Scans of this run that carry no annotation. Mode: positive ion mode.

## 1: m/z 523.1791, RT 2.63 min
129.0983:189
136.0744:158
523.1798:10000

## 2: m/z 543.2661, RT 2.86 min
70.0641:2678
110.0694:3567
182.0796:890
195.0851:2208
237.1353:1256
279.1331:10000
280.1354:1992
336.2014:3445
439.1545:3381
510.1944:1279

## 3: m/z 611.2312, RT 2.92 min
173.1256:475
201.1213:232
202.1248:147
216.1384:194
229.1519:172
233.1508:206
271.1503:176
458.2192:151
591.2478:255
611.2327:10000

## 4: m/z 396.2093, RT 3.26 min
86.0956:1000
120.0784:8398
121.0803:1422
129.1015:1617
130.0620:4402
175.0861:4038
190.0826:1837
200.0693:1026
235.1045:10000
263.1005:1136

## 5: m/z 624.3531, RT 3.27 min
199.1787:394
227.1728:236
393.9690:258
455.9862:240
475.9930:305
477.9890:493
540.0052:1203
558.0157:376
622.0284:10000

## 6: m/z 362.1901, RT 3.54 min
89.0586:1970
110.0675:1677
129.1013:1694
133.0831:2542
163.0263:1417
359.6812:1466
362.1881:10000

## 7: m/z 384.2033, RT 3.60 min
89.0583:2450
133.0846:2273
177.1097:1198
199.0932:206
233.0693:331
277.0933:274
331.1696:270
381.6981:827
382.1954:417
384.2027:10000

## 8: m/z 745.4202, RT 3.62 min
89.0629:68
133.0854:91
134.0887:80
742.4670:72
745.4209:10000

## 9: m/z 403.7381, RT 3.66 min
89.0583:8726
133.0837:10000
134.0881:765
144.0750:1895
177.1098:3726
189.0434:855
196.0843:779
221.1398:1238
233.0677:2129
277.0952:882

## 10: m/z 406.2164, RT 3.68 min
74.0605:1283
89.0586:1116
110.0702:3516
116.0674:1541
129.1003:1038
133.0824:1451
177.1165:1094
406.2157:10000

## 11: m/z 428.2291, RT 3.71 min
89.0579:969
133.0843:1144
144.0748:295
177.1097:738
221.1353:225
277.0951:199
425.2214:467
425.7213:464
426.2228:187
428.2287:10000

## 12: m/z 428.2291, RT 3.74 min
86.0931:820
89.0577:1628
120.0793:2242
133.0825:1019
177.1128:959
233.1637:1003
425.2202:474
425.7184:673
426.2323:511
428.2269:10000

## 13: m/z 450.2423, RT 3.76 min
89.0581:946
133.0836:890
144.0748:371
166.0879:165
177.1088:536
221.1360:186
233.0678:154
447.2336:555
447.7345:402
450.2419:10000

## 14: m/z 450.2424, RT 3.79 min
89.0586:1010
133.0837:1014
144.0757:221
177.1104:816
189.0407:197
221.1357:220
447.2309:511
447.7307:406
448.2350:197
450.2419:10000

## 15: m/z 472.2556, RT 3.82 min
89.0576:779
133.0835:793
144.0744:304
166.0872:121
177.1103:469
221.1365:156
469.2475:528
469.7482:327
470.2517:110
472.2554:10000

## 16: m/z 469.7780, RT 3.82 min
89.0578:6992
102.0659:914
124.0786:926
133.0837:10000
134.0870:709
144.0753:2350
166.0878:1692
177.1099:6079
221.1347:1066
233.0675:862

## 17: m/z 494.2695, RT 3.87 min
89.0580:509
133.0838:706
144.0745:294
166.0890:145
177.1094:357
221.1365:129
491.2607:398
491.7613:242
492.2641:83
494.2689:10000

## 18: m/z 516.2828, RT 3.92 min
89.0579:459
133.0836:579
134.0869:71
144.0754:326
166.0880:137
177.1101:355
221.1359:149
513.2726:265
513.7738:161
516.2820:10000

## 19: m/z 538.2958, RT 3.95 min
89.0582:359
133.0838:452
144.0748:298
166.0874:174
177.1100:345
188.1010:86
221.1368:100
535.2858:255
535.7880:152
538.2952:10000

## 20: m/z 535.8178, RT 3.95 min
89.0580:6865
131.0675:850
133.0838:10000
134.0869:739
144.0744:4397
166.0881:2566
177.1100:5791
178.1139:589
188.1008:1087
221.1357:2057

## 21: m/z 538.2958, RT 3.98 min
89.0580:431
133.0841:759
144.0749:319
166.0883:179
177.1111:474
221.1355:108
535.2854:204
535.7902:337
536.2861:178
538.2957:10000

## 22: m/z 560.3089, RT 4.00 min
89.0585:542
133.0839:654
144.0753:321
166.0872:176
177.1107:396
188.0999:74
221.1365:99
557.3028:202
557.8002:156
560.3085:10000

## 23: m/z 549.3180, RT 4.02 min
89.0583:6973
102.0653:1129
124.0787:1056
131.0668:809
133.0836:10000
144.0741:2267
166.0872:1464
177.1100:3613
221.1351:1230
376.2116:1153

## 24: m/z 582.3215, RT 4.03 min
89.0579:377
133.0835:546
144.0747:393
166.0880:197
177.1098:356
188.1009:122
221.1362:134
579.3139:187
579.8132:149
582.3215:10000

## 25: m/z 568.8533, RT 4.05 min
80.0531:812
89.0578:6138
124.0773:779
131.0687:699
133.0840:10000
144.0749:1859
155.0948:773
166.0891:1509
177.1098:4204
221.1362:823

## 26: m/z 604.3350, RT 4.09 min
89.0583:687
133.0834:896
144.0750:287
166.0880:268
177.1109:424
201.1203:110
221.1349:137
601.3249:218
601.8279:149
604.3359:10000

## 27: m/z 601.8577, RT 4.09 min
89.0584:5474
102.0658:1465
124.0781:1220
133.0842:10000
144.0748:5430
155.0969:980
166.0882:1755
177.1098:5630
221.1364:2135
229.1165:1165

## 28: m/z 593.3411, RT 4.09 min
89.0573:393
133.0844:808
343.1639:10000
344.1711:9751
345.1749:1678
466.2321:399
468.2484:1864
469.2552:1429
591.3156:1423
593.3341:3269

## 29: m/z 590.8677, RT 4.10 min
343.1638:10000
344.1700:5503
345.1740:956
466.2311:686
467.2391:640
468.2482:1119
469.2550:850
470.2600:222

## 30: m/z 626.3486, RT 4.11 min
89.0579:590
133.0839:938
144.0746:605
166.0880:325
177.1102:518
541.0062:254
623.0303:2399
623.3401:255
624.0352:760
626.3486:10000

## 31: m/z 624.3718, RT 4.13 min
393.9707:225
477.9881:406
540.0057:1070
558.0173:382
622.0287:10000

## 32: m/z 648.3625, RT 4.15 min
89.0587:516
133.0844:890
144.0749:634
166.0871:308
177.1087:454
188.1015:188
210.1150:136
221.1391:142
645.3566:206
648.3616:10000

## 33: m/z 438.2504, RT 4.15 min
89.0577:8868
137.0560:4345
144.0739:9276
166.0889:5428
174.0711:4661
177.1110:10000
233.0690:5882

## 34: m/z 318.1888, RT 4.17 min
91.0544:2037
100.0744:1407
127.0483:5757
129.0696:1528
131.0850:1736
140.0513:10000
157.1006:1604
171.0926:2788
197.0869:1063
214.1168:3564

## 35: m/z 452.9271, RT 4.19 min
89.0584:4050
124.0794:2379
133.0836:10000
144.0733:3342
177.1092:4177
196.0847:3315
233.0717:2152

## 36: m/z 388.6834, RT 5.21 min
98.0042:10000
116.0143:5054
127.0481:8403
140.0508:7261
171.0932:2754
197.0899:2294
214.1167:3562
260.1043:2228
304.1410:2686
361.1893:2703

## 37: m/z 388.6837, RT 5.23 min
91.0525:1991
98.0040:10000
116.0144:4565
127.0483:7783
131.0834:1678
140.0507:6123
171.0931:1917
214.1166:2825
304.1408:1659
361.1899:1902

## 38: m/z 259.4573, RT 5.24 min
91.0526:1910
98.0041:4661
101.0690:784
116.0140:4497
117.0669:932
127.0490:2134
140.0510:10000
142.0473:986
159.0206:1166
171.0927:885

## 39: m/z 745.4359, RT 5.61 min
607.3889:396
745.4351:10000

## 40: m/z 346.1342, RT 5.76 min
136.9202:10000
138.9176:708
154.9302:4094
172.9408:2341
190.9534:488
225.1541:466
243.1606:448
305.1067:859
323.1154:535
341.1256:573

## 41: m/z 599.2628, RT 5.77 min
142.9363:1813
311.1248:10000
312.1282:1225
313.1225:778
329.1359:325
599.2599:531

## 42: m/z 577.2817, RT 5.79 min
142.9365:2153
311.1251:10000
312.1287:1658
313.1216:537
329.1368:280

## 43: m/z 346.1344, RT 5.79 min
136.9200:10000
138.9109:274
154.9299:4600
172.9409:1942
190.9542:693
225.1485:354
243.1620:305
305.1049:545
323.1196:323
341.1286:662

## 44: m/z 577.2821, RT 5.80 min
142.9365:2355
311.1247:10000
312.1275:1447
313.1226:481
329.1353:295

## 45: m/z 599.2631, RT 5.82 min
142.9367:1786
311.1245:10000
312.1273:1731
313.1248:839
329.1335:419
599.2642:511

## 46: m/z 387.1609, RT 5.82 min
136.9194:10000
154.9298:5244
172.9410:2744
190.9538:933
243.1609:406
272.8359:449
305.1070:2761
323.1182:1746
341.1292:1989
359.1387:569

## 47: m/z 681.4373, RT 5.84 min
357.2766:254
397.2680:245
415.2808:10000
416.2839:2598
417.2862:377
433.2910:1199
434.2969:405

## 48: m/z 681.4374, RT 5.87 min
311.1284:336
397.2711:331
398.2740:350
415.2809:10000
416.2815:2302
433.2947:1179
434.2901:563

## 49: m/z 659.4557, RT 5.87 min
181.1201:817
207.1381:765
215.1779:801
311.1245:6611
312.1278:2017
357.2769:10000
358.2817:3252
447.0396:1231
599.2626:891
610.3625:801

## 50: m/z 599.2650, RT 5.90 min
142.9370:2256
311.0751:323
311.1248:10000
312.1264:1642
313.1219:858
329.1409:242
596.2933:315
599.2668:695

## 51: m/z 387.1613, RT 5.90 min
136.9191:10000
154.9296:5762
172.9394:2537
190.9499:927
192.8748:556
261.1706:516
305.1072:2925
323.1177:2534
341.1296:2891
344.8831:402

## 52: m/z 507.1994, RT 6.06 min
121.0609:3906
133.0851:2012
165.0905:1641
205.1569:3691
249.1845:3301
507.2028:10000

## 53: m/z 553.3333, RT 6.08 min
142.9376:349
212.9789:238
431.2767:382
551.2260:10000
553.3334:3899

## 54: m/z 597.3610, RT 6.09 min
262.9262:180
545.2057:359
595.2564:216
595.3496:314
597.3601:10000

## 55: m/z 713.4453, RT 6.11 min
713.3097:74
713.4449:10000

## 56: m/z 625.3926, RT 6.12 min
393.9682:154
455.9884:154
475.9909:196
477.9900:312
540.0069:641
558.0153:181
622.0282:6631
623.0304:1483
625.3919:10000

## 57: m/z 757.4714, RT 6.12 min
133.0839:54
757.4714:10000

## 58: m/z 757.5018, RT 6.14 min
757.5023:10000

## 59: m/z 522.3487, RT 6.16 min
89.0644:708
133.0934:862
147.0887:392
177.1227:414
393.2365:278
437.2655:341
481.2949:423
519.3368:334
519.8386:317
522.3450:10000

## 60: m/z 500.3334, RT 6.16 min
89.0643:849
133.0933:1058
147.0883:516
177.1225:450
437.2652:464
481.2946:530
495.2907:311
497.3207:414
497.8234:368
500.3301:10000

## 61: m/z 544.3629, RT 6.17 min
89.0643:550
133.0932:837
147.0886:231
177.1228:372
393.2357:211
481.2944:326
525.3254:355
541.3516:309
541.8538:259
544.3602:10000

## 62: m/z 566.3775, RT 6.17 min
89.0643:501
133.0932:777
144.0845:206
147.0895:181
177.1221:372
437.2640:203
481.2956:288
525.3244:347
563.3671:265
566.3748:10000

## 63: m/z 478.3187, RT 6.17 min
89.0647:1400
133.0938:1283
147.0884:911
177.1229:475
305.1769:444
337.2967:1160
393.2378:449
437.2695:573
475.3058:548
478.3152:10000

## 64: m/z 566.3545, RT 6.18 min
89.0609:567
133.0878:761
144.0793:201
147.0828:181
177.1156:306
437.2490:230
481.2761:271
525.3060:307
563.3433:224
566.3526:10000

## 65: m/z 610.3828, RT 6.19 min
89.0611:457
133.0879:760
144.0798:336
177.1151:309
188.1063:177
481.2773:191
525.3037:230
569.3331:298
607.3707:214
610.3804:10000

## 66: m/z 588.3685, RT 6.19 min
89.0611:445
124.0826:186
133.0877:645
144.0788:269
177.1165:442
481.2777:180
525.3046:378
569.3350:294
585.3589:250
588.3666:10000

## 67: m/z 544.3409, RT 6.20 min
89.0609:571
133.0885:961
146.9848:900
177.1144:307
184.0774:2976
337.2832:536
483.2594:545
525.3046:329
542.3392:329
544.3401:10000

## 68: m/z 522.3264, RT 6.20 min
86.0978:345
125.0015:504
184.0772:10000
185.0804:565
522.3240:2144

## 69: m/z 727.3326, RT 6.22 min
607.3839:67
625.3909:86
626.3976:74
627.3979:162
727.3325:10000

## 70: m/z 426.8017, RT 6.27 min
90.0536:4868
223.1348:1964
241.1438:2700
259.1580:2136
266.1776:8828
284.1876:10000
285.1924:3123
302.1984:5669
310.1674:8257
328.1774:9829

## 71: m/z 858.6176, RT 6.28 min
316.1845:10000
317.1880:1569
757.4716:488
758.4758:1466
759.4792:426

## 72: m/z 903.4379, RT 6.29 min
89.0576:85
133.0833:203
177.1091:107
277.2148:220
801.5027:202
802.5025:913
803.5063:627
804.5117:192
823.5444:108
903.4387:10000

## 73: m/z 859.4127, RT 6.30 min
89.0581:652
133.0836:954
177.1092:556
233.1889:462
277.2145:1002
316.1877:840
758.4732:954
759.4728:609
779.5250:397
859.4116:10000

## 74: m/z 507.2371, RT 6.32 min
121.0626:265
337.2719:277
363.2850:230
456.2680:10000
456.7701:5454
457.2717:909
457.7740:801
504.2248:588
505.2302:434
507.2389:5327

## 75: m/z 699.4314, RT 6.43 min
696.3917:655
699.4296:10000

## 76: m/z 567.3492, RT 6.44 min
104.1060:739
184.0712:1061
565.3433:445
567.3505:10000

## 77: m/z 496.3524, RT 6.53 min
86.0970:597
104.1079:2620
125.0011:718
133.0878:287
184.0760:10000
185.0799:551
313.2807:456
478.3409:355
493.3267:617
496.3517:1134

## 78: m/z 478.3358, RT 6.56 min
89.0625:4084
102.0711:1455
121.0690:10000
133.0905:4648
147.0857:1995
165.0971:2369
177.1196:1364
233.2000:3252
475.2969:2456
475.7977:1974

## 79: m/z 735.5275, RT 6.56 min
89.0626:4041
121.0690:1982
133.0907:8823
147.0859:1981
165.0974:2424
177.1193:3882
233.2001:7661
234.2036:1398
277.2286:10000
278.2323:2174

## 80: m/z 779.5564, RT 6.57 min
89.0626:4136
121.0690:1721
133.0906:9414
147.0859:1884
165.0974:2255
177.1193:4243
233.2001:7129
277.2287:10000
278.2323:2026
321.2569:1300

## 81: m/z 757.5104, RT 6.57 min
409.2546:51
757.5115:10000

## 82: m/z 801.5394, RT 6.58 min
801.5400:10000

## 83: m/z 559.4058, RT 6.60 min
89.0616:3972
121.0675:4626
133.0890:5742
147.0840:2808
165.0954:3997
177.1177:1813
233.1973:10000
234.2004:1888
277.2252:8022
278.2289:1688

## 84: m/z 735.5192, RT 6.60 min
89.0616:4680
121.0675:2169
133.0890:8965
147.0842:2028
165.0954:2405
177.1173:3569
233.1974:8003
234.2007:1477
277.2253:10000
278.2288:2000

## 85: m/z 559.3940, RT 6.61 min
89.0596:4202
121.0650:4700
133.0862:5488
147.0809:2737
165.0919:3777
177.1140:1737
233.1922:10000
234.1956:1912
277.2191:7788
278.2226:1647

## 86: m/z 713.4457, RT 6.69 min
713.4456:10000

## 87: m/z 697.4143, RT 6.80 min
133.0832:501
581.3610:215
697.4166:10000

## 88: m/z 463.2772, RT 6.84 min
121.0619:742
397.2393:495
407.2029:545
415.2527:1338
433.2578:1687
451.2712:932
460.2664:685
460.7823:482
461.2726:780
463.2737:10000

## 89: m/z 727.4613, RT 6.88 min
727.4620:10000

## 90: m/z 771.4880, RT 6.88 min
89.0596:72
771.4869:10000

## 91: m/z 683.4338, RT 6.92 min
682.4171:244
682.9117:163
683.3117:160
683.4333:10000

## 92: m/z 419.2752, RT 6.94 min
419.2764:10000

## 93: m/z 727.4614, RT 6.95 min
727.4613:10000

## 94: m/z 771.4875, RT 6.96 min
771.3315:58
771.4881:10000

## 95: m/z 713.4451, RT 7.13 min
713.4454:10000

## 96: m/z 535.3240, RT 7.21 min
128.9530:591
277.2118:598
343.2213:666
377.1927:591
535.3267:10000

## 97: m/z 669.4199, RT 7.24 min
351.2553:338
669.4197:10000

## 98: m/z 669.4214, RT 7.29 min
128.9530:470
666.3593:670
667.3707:494
667.4227:277
669.4207:10000

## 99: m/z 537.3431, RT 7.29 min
537.3385:10000

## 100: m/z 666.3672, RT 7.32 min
133.0841:649
351.2559:548
666.3662:10000

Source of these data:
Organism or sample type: Homo sapiens
Mass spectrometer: maXis
Preparation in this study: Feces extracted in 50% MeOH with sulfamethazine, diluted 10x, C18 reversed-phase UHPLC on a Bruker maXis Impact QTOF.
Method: C18 RP-UHPLC, Bruker maXis Impact
Clinical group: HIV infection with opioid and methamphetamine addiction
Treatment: no buffer
Material: feces
Extract: 50% methanol
Study: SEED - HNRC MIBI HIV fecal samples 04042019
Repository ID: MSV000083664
